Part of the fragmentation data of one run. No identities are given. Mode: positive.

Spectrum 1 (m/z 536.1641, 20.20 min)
```
99.0442; 8
149.0449; 29
167.0555; 6
173.0808; 100
184.0732; 10
221.0844; 6
223.0635; 7
266.2843; 6
281.0514; 54
299.0620; 66
341.0178; 7
344.9761; 8
359.0288; 10
364.2613; 30
415.0369; 39
503.1069; 7
```

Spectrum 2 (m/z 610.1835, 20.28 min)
```
149.0449; 17
184.0731; 19
221.0842; 28
239.0947; 12
266.9987; 6
281.0511; 16
285.0096; 30
299.0618; 19
344.9763; 5
355.0698; 100
400.9850; 14
415.0367; 10
418.9950; 6
425.3264; 8
```

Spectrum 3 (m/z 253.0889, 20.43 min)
```
123.1088; 6
151.0627; 5
169.0313; 7
177.0488; 6
179.0532; 5
193.0723; 20
195.0415; 34
197.1701; 6
207.2526; 17
210.9569; 64
217.1836; 25
235.1147; 100
236.1636; 9
```

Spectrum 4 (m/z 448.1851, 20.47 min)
```
371.1288; 12
372.1011; 100
403.9351; 36
```

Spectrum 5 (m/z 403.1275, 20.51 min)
```
283.2632; 100
284.2661; 32
343.1942; 8
```

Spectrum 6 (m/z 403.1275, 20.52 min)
```
202.2449; 4
283.2694; 100
284.2661; 26
297.2949; 4
329.2621; 13
340.3889; 6
343.3232; 19
344.3216; 4
345.2093; 5
357.2214; 8
358.3665; 9
367.3327; 9
385.3003; 20
```

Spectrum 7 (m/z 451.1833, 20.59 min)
```
373.0772; 16
374.0788; 100
405.3575; 16
406.1012; 45
433.2838; 25
```

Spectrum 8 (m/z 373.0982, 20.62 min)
```
268.9961; 16
283.0469; 4
283.2634; 100
284.2668; 22
285.0096; 20
286.0098; 15
287.0067; 90
301.0583; 5
357.0676; 67
```

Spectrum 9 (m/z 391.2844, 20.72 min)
```
71.0825; 11
113.0953; 32
148.9321; 93
166.9601; 18
260.9640; 24
279.1049; 100
373.3190; 12
```

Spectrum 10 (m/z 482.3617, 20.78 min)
```
104.0533; 100
419.2718; 6
421.1821; 34
423.2819; 5
437.3226; 15
464.3494; 19
465.4504; 26
466.1216; 15
```

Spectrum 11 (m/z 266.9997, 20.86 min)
```
116.9684; 1
123.0803; 1
169.0855; 1
249.1842; 1
250.9672; 2
251.9757; 1
266.9991; 100
```

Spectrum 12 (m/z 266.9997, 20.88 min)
```
95.1317; 4
123.1300; 7
151.1429; 7
154.9557; 7
169.1375; 20
179.1311; 9
183.2030; 6
192.8738; 5
195.0387; 5
197.1689; 6
207.1408; 13
210.9612; 37
221.1432; 16
225.0686; 14
231.2018; 20
248.0662; 6
249.1725; 100
250.1623; 9
```

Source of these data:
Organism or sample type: Mus musculus
Instrument: LTQ Orbitrap Velos Pro
This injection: method: lipidomics LC-MS/MS positive mode, LTQ Orbitrap Velos Pro; material: lung; time: 4 days
Study: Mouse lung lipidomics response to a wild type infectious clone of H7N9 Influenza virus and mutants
